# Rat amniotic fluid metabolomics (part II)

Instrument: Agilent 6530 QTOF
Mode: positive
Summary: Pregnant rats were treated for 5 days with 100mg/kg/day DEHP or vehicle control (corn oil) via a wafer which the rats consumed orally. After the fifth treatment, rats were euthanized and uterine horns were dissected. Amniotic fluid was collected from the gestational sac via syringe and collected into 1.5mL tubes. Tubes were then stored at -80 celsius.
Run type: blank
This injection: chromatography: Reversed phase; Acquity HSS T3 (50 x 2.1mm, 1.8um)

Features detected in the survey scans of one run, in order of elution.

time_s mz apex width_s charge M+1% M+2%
535 226.083 5.7e3 5 2 25 -
535 204.087 4.7e3 5 2 29 -
536 241.158 4.9e3 5 - - -
537 517.749 4.4e3 5 2 56 -
541 455.235 2.6e4 7 2 56 -
545 456.589 5.3e3 5 3 78 -
546 373.122 1.5e4 4 1 24 7
548 411.719 1.1e4 6 2 53 -
550 507.236 4.2e3 6 3 81 -
551 743.395 1.2e4 4 1 38 11
552 372.201 7.9e3 5 2 41 -
552 391.174 6.1e3 5 2 47 -
552 643.331 8.8e3 4 2 68 -
553 394.416 7.2e3 4 2 37 -
553 525.550 1.5e4 4 3 76 -
553 520.229 1.2e4 5 3 88 -
553 512.901 6.6e3 4 3 79 -
553 394.665 6.1e3 4 - - -
553 779.839 3.5e3 5 2 77 -
557 509.221 3.8e3 5 1 29 -
560 712.403 4.7e3 4 2 83 -
560 181.086 4.2e3 5 1 15 -
560 366.192 4.1e3 4 2 36 -
560 221.080 5.2e3 5 - - -
561 109.102 3.6e3 6 1 15 -
562 167.104 1.4e4 5 1 9 -
562 495.242 1.2e4 4 1 22 6
564 489.256 6.0e3 4 2 52 -
564 481.760 1.8e4 4 1 9 -
564 333.824 7.4e3 4 3 42 -
564 538.779 7.3e3 4 2 33 -
564 538.529 4.9e3 4 2 92 -
567 459.282 2.3e4 5 1 22 6
567 578.295 8.8e3 5 2 96 -
567 276.127 4.2e3 5 1 19 -
568 459.280 2.4e4 5 1 21 5
568 476.308 1.7e4 4 1 23 5
568 578.544 1.2e4 6 2 38 -
568 249.118 1.0e4 5 - - -
568 463.038 3.7e3 5 - - -
569 372.159 6.6e3 5 - - -
571 501.871 4.8e3 6 3 79 -
571 733.330 1.1e4 5 2 68 -
573 204.106 6.6e3 5 1 15 -
578 460.734 1.8e4 5 2 50 -
580 873.876 5.9e3 4 2 80 -
585 242.131 1.2e4 5 1 17 29
588 498.725 7.6e3 5 2 47 -
590 286.202 2.2e4 5 1 18 3
591 211.131 1.8e4 5 1 12 -
591 554.284 1.2e4 5 2 53 -
592 471.738 4.0e3 5 2 57 -
594 514.027 6.7e3 5 - - -
594 513.777 5.7e3 5 2 66 -
596 159.537 1.2e4 5 2 19 -
596 139.024 1.1e4 5 - - -
596 341.056 4.4e3 5 1 13 -
596 277.040 4.0e3 5 1 19 -
597 510.767 5.5e3 4 2 65 -
598 651.004 8.2e3 5 3 100 -
599 475.327 6.1e3 6 1 30 -
599 199.095 3.8e3 5 - - -
599 184.993 3.3e3 4 - - -
599 241.117 8.5e3 5 1 15 -
601 539.267 8.1e3 5 1 23 -
603 185.115 2.0e4 5 1 9 -
603 406.206 5.4e3 6 - - -
603 625.301 1.7e4 5 2 77 -
603 628.310 1.6e4 4 2 62 -
603 488.319 1.0e4 5 1 28 -
603 422.193 9.3e3 5 3 122 -
603 462.732 6.7e3 5 2 54 -
603 636.292 5.5e3 5 2 74 -
603 313.907 4.4e3 5 - - -
603 632.785 3.4e3 5 2 108 -
603 330.227 3.4e3 4 - - -
603 430.187 3.3e3 6 3 48 -
604 313.406 2.5e4 5 - - -
604 362.674 1.4e4 5 2 51 -
604 244.664 1.0e4 5 2 27 -
604 412.542 8.4e3 5 3 76 -
604 288.203 6.7e3 5 - - -
604 639.302 6.6e3 4 2 68 -
604 353.669 6.5e3 5 2 38 -
604 406.199 5.6e3 4 - - -
604 401.287 4.1e3 5 1 28 -
605 429.853 4.8e3 6 - - -
606 520.333 1.1e4 4 1 23 7
606 503.306 1.5e4 4 1 27 6
606 271.131 7.3e3 4 2 26 -
607 184.990 3.6e3 7 - - -
609 205.084 5.0e3 5 1 14 -
610 278.213 5.9e3 5 1 21 -
612 486.741 4.4e3 6 - - -
613 207.160 9.1e3 5 - - -
613 291.112 5.4e3 6 1 20 -
613 123.058 4.4e3 6 - - -
613 131.107 4.0e3 5 - - -
614 314.810 7.5e3 7 3 51 -
614 463.729 1.3e4 9 2 51 -
614 485.711 4.8e3 10 - - -
616 474.719 1.3e4 8 2 54 -
617 490.711 1.2e4 5 2 54 -
617 942.466 6.7e3 4 1 54 20
617 132.102 6.5e3 6 - - -
617 498.193 3.6e3 4 2 85 -
617 482.728 1.7e4 5 2 49 -
617 483.724 4.9e3 5 2 40 -
617 406.191 4.3e3 5 2 58 -
617 462.732 3.5e3 5 2 70 -
621 207.159 7.7e3 5 - - -
621 521.262 3.3e3 4 2 39 -
622 291.112 4.9e3 5 - - -
622 73.065 3.8e3 4 - - -
622 123.057 3.5e3 5 - - -
622 131.106 4.1e3 5 - - -
625 135.035 4.0e3 5 - - -
625 228.035 3.7e3 4 - - -
625 189.079 4.8e3 6 - - -
625 172.076 3.9e3 6 - - -
626 130.066 6.7e3 6 - - -
626 228.039 3.5e3 6 - - -
628 606.576 6.5e3 5 2 89 -
628 606.826 8.2e3 5 2 48 -
629 629.570 7.1e3 6 - - -
630 503.856 5.5e3 5 - - -
630 503.656 4.0e3 5 - - -
630 504.058 4.0e3 5 - - -
630 607.811 8.8e3 6 2 41 -
630 629.566 6.2e3 7 2 58 -
630 629.318 5.0e3 6 2 109 -
630 293.071 4.3e3 6 - - -
631 607.562 6.9e3 7 2 92 -
631 237.104 5.2e3 4 1 15 -
631 486.250 4.5e3 5 - - -
631 486.649 4.4e3 6 - - -
631 486.451 6.1e3 6 - - -
631 255.114 4.8e3 4 1 18 -
632 362.089 1.5e4 5 1 13 9
636 583.295 4.1e3 4 1 33 -
637 467.252 6.5e3 4 2 54 -
638 404.555 3.8e3 6 3 68 -
640 285.096 6.8e3 5 - - -
640 211.128 5.4e3 4 - - -
641 296.152 1.3e4 4 2 24 -
641 547.333 9.4e3 4 1 24 7
641 564.359 5.9e3 4 1 29 -
641 293.143 5.6e3 4 2 30 -
641 327.139 3.4e3 4 2 34 -
641 296.654 3.9e3 3 2 30 -
642 247.094 4.0e3 5 - - -
642 776.835 4.3e3 5 2 100 -
643 506.757 4.8e3 4 2 40 -
643 506.505 4.3e3 4 2 79 -
645 310.202 6.0e3 6 1 21 -
646 211.095 1.3e4 5 1 10 -
646 171.102 4.9e3 5 1 16 -
646 116.985 3.8e3 106 - - -
646 134.547 4.5e3 5 - - -
647 312.217 9.3e3 6 1 24 -
649 453.706 7.6e3 4 2 56 -
649 906.406 4.1e3 4 1 42 20
652 275.079 4.2e3 4 - - -
655 357.128 9.6e3 5 1 27 9
656 554.262 5.3e3 4 1 34 8
656 310.203 1.1e4 6 1 17 -
660 325.171 9.1e3 5 1 25 -
661 264.680 4.6e3 4 2 32 -
663 569.803 7.4e3 5 2 70 -
664 601.266 4.8e3 6 - - -
665 311.156 3.4e3 5 - - -
666 227.126 4.4e3 8 1 15 -
667 637.061 7.8e3 5 2 107 -
668 637.310 1.1e4 5 2 47 -
669 117.007 5.8e3 3 - - -
669 195.067 1.6e4 5 1 12 -
669 137.524 1.4e4 5 - - -
669 279.019 5.6e3 5 - - -
670 127.985 3.3e3 77 - - -
671 346.123 4.8e3 6 - - -
671 310.202 1.1e4 6 1 20 -
672 315.157 3.4e3 4 - - -
672 613.341 1.5e4 4 1 32 9
672 318.166 1.5e4 4 2 28 -
672 184.992 4.2e3 72 - - -
672 591.359 3.9e3 4 1 43 -
672 307.175 3.8e3 4 2 27 -
672 349.153 3.4e3 4 2 38 -
675 300.218 5.7e3 9 1 17 -
677 143.996 4.8e3 73 - - -
679 229.141 3.9e3 5 - - -
681 416.316 4.0e3 5 1 36 -
683 486.139 4.0e3 4 1 29 -
683 310.202 6.1e3 6 1 22 -
684 695.352 5.6e3 5 3 100 -
684 522.017 1.3e4 5 - - -
684 521.767 9.3e3 5 2 83 -
690 547.028 1.5e4 6 2 36 -
690 546.778 1.2e4 6 2 93 -
690 728.703 3.6e3 5 3 128 -
692 310.202 6.2e3 6 - - -
692 143.995 4.4e3 4 - - -
693 590.544 4.7e3 6 - - -
694 568.786 5.0e3 5 2 41 -
694 590.294 3.4e3 5 1 22 -
694 333.146 1.5e4 5 1 21 5
694 568.536 3.5e3 7 2 87 -
695 194.118 4.0e3 347 - - -
697 635.030 5.7e3 6 - - -
697 635.171 5.4e3 6 - - -
697 740.536 5.3e3 6 3 103 -
697 740.702 5.4e3 6 3 79 -
697 634.889 4.5e3 6 - - -
698 888.646 3.7e3 6 - - -
698 635.318 3.4e3 6 - - -
701 213.067 6.3e3 5 1 13 -
701 212.069 4.5e3 5 - - -
701 340.179 9.4e3 4 2 38 -
701 657.368 5.9e3 4 1 30 10
701 329.187 3.3e3 5 2 37 -
703 690.147 4.4e3 6 - - -
703 245.070 3.5e3 6 - - -
703 690.347 3.3e3 7 - - -
704 689.948 4.4e3 6 1 14 -
704 245.072 3.7e3 4 - - -
705 577.501 2.3e4 6 - - -
705 584.889 5.6e3 6 1 25 -
705 581.697 4.5e3 5 - - -
705 585.094 4.4e3 6 - - -
705 726.619 3.4e3 6 2 51 -
705 577.701 1.3e4 5 - - -
705 584.690 6.8e3 6 1 19 -
705 581.495 4.4e3 6 - - -
705 487.409 3.9e3 6 3 50 -
705 481.084 3.8e3 6 3 59 -
705 730.611 3.6e3 6 2 68 -
706 720.875 2.3e4 6 1 45 -
706 584.491 4.6e3 5 1 27 -
706 730.862 3.7e3 6 1 28 11
708 184.991 4.3e3 29 - - -
709 211.098 1.1e4 5 1 12 -
710 310.202 2.4e4 5 1 20 -
712 539.270 1.7e4 5 2 64 -
712 547.253 1.4e4 4 2 60 -
712 370.494 5.1e3 4 3 54 -
712 360.510 3.6e3 6 3 41 -
720 643.319 9.4e3 5 3 106 -
721 333.145 1.3e4 5 1 21 -
723 698.785 5.3e3 6 2 68 -
724 296.072 1.5e4 5 1 19 8
725 322.181 1.2e4 5 1 23 -
726 646.835 3.9e3 4 - - -
727 728.358 5.7e3 5 3 111 -
728 858.437 1.3e4 6 2 55 -
728 362.192 6.3e3 4 2 37 -
728 572.459 2.5e4 6 3 77 -
728 687.350 2.0e4 6 - - -
728 858.188 1.3e4 5 2 78 -
728 572.959 1.3e4 5 - - -
728 572.291 1.2e4 6 1 31 -
728 308.165 8.1e3 4 1 24 -
728 694.539 5.6e3 6 1 20 -
728 694.339 5.4e3 7 1 26 -
729 572.625 2.5e4 6 - - -
729 686.550 2.4e4 6 1 46 -
729 858.441 1.5e4 6 - - -
729 857.939 6.9e3 6 - - -
729 578.950 4.3e3 6 3 55 -
729 578.785 4.2e3 6 3 79 -
729 694.741 3.8e3 6 1 24 -
730 371.094 3.5e3 8 1 31 -
730 355.128 8.4e3 7 1 23 -
731 301.119 8.8e3 6 1 18 -
731 823.212 5.4e3 6 - - -
731 823.613 3.6e3 6 - - -
732 823.413 5.1e3 5 - - -
732 823.014 4.6e3 5 1 29 -
734 312.218 4.3e3 6 - - -
735 208.098 7.3e3 5 - - -
735 230.079 3.8e3 4 1 18 -
736 347.161 5.7e3 5 - - -
736 143.998 4.6e3 4 - - -
737 632.924 6.5e3 6 - - -
737 790.405 4.3e3 7 2 64 -
737 633.123 3.8e3 5 - - -
737 585.272 1.8e4 7 1 39 11
737 632.523 1.1e4 5 1 9 -
737 632.723 1.0e4 5 - - -
737 790.654 4.7e3 5 - - -
738 632.323 6.8e3 5 1 27 -
738 857.421 5.3e3 6 - - -
738 714.684 4.9e3 6 - - -
738 857.624 4.6e3 7 - - -
738 857.223 4.3e3 7 - - -
739 714.518 3.3e3 7 3 128 -
742 362.118 2.2e4 5 1 22 8
742 384.100 4.9e3 5 - - -
744 143.995 4.7e3 15 - - -
749 763.971 7.9e3 5 1 9 -
749 763.767 6.3e3 6 1 23 -
749 764.169 6.1e3 5 - - -
749 764.370 4.8e3 5 - - -
751 132.003 4.5e3 655 - - -
752 521.764 4.3e3 5 2 61 -
752 384.205 3.7e3 3 2 40 -
752 532.755 3.4e3 5 - - -
753 619.335 7.8e3 6 2 65 -
756 312.067 5.3e3 5 1 17 -
757 127.985 3.7e3 109 - - -
761 299.112 3.5e3 4 - - -
764 676.669 4.7e3 6 3 115 -
764 691.587 4.3e3 5 2 58 -
764 691.838 4.1e3 5 - - -
764 681.849 2.2e4 5 2 121 -
764 482.735 7.9e3 5 2 53 -
764 501.708 4.1e3 5 2 49 -
765 553.265 3.4e3 6 - - -
765 553.475 3.4e3 4 - - -
766 730.355 7.7e3 5 3 111 -
766 735.678 6.5e3 5 3 112 -
766 552.760 7.5e3 5 - - -
766 556.000 4.4e3 5 - - -
767 552.258 2.3e4 5 - - -
767 552.008 1.8e4 6 2 81 -
767 442.008 4.0e3 5 - - -
767 556.251 3.9e3 6 2 50 -
771 302.234 8.4e3 10 1 20 -
774 492.229 1.3e4 4 3 76 -
774 729.858 3.4e3 5 2 87 -
776 663.120 4.8e3 6 - - -
776 819.162 2.3e4 6 2 71 -
776 819.412 2.2e4 6 1 11 -
776 791.792 5.8e3 5 1 25 -
776 663.319 5.0e3 6 - - -
776 792.391 3.9e3 6 - - -
777 655.729 2.5e4 6 - - -
777 655.529 2.4e4 6 1 10 -
777 655.929 1.7e4 6 1 6 -
777 818.914 1.2e4 6 1 76 -
777 656.129 1.0e4 6 - - -
777 792.192 6.2e3 5 - - -
777 989.741 3.5e3 6 - - -
777 655.331 1.2e4 6 1 41 -
777 791.991 7.7e3 6 - - -
777 663.519 3.8e3 7 - - -
780 225.111 3.7e3 5 1 18 -
780 332.244 3.6e3 6 1 24 -
783 321.066 6.9e3 5 1 17 -
783 129.028 3.6e3 7 - - -
783 307.087 1.8e4 4 1 17 -
783 138.034 1.7e4 6 - - -
783 191.107 1.5e4 5 1 14 -
783 275.061 1.3e4 5 1 16 13
783 254.141 9.7e3 5 1 20 -
783 237.114 5.5e3 5 1 18 -
784 240.160 1.4e4 5 - - -
784 205.122 1.3e4 5 1 18 -
784 158.547 5.9e3 6 - - -
784 159.117 3.3e3 5 - - -
786 591.318 7.0e3 4 1 40 -
790 332.071 1.2e4 5 1 18 -
791 593.334 5.0e3 6 1 38 13
792 302.233 4.2e3 7 1 20 -
793 609.327 3.3e3 6 2 38 -
801 237.103 1.4e4 5 1 20 -
805 595.351 5.7e3 5 1 42 -
806 369.146 1.0e4 5 1 25 6
807 361.202 6.3e3 4 1 23 6
811 236.073 5.9e3 5 - - -
812 347.161 2.0e4 5 1 20 5
812 601.961 3.3e3 6 3 99 -
814 483.246 9.3e3 5 2 32 -
814 482.995 8.2e3 5 2 58 -
814 946.008 4.2e3 5 2 112 -
814 643.660 3.7e3 5 3 113 -
820 851.063 1.5e4 5 3 123 -
820 648.284 9.8e3 5 2 50 -
820 863.712 5.2e3 5 3 120 -
820 858.391 9.0e3 4 3 131 -
820 648.034 7.1e3 5 2 120 -
821 464.218 8.4e3 5 1 36 -
824 728.621 6.0e3 6 1 47 -
824 583.495 5.1e3 6 - - -
824 583.696 3.7e3 5 - - -
824 728.869 9.9e3 6 2 54 -
824 729.119 8.8e3 6 1 8 -
824 185.117 3.6e3 6 1 18 -
825 225.111 9.1e3 5 1 20 -
825 583.295 6.7e3 6 - - -
825 583.096 4.1e3 6 - - -
838 347.161 2.0e4 5 1 22 -
839 369.143 4.7e3 5 1 22 -
841 565.263 3.6e3 6 1 35 -
844 315.135 6.8e3 5 1 22 -
845 689.844 4.9e3 6 2 52 -
845 689.591 3.9e3 5 2 109 -
845 148.534 6.0e3 5 - - -
846 502.295 4.8e3 5 1 45 12
846 128.018 4.4e3 6 - - -
849 678.320 5.9e3 6 3 111 -
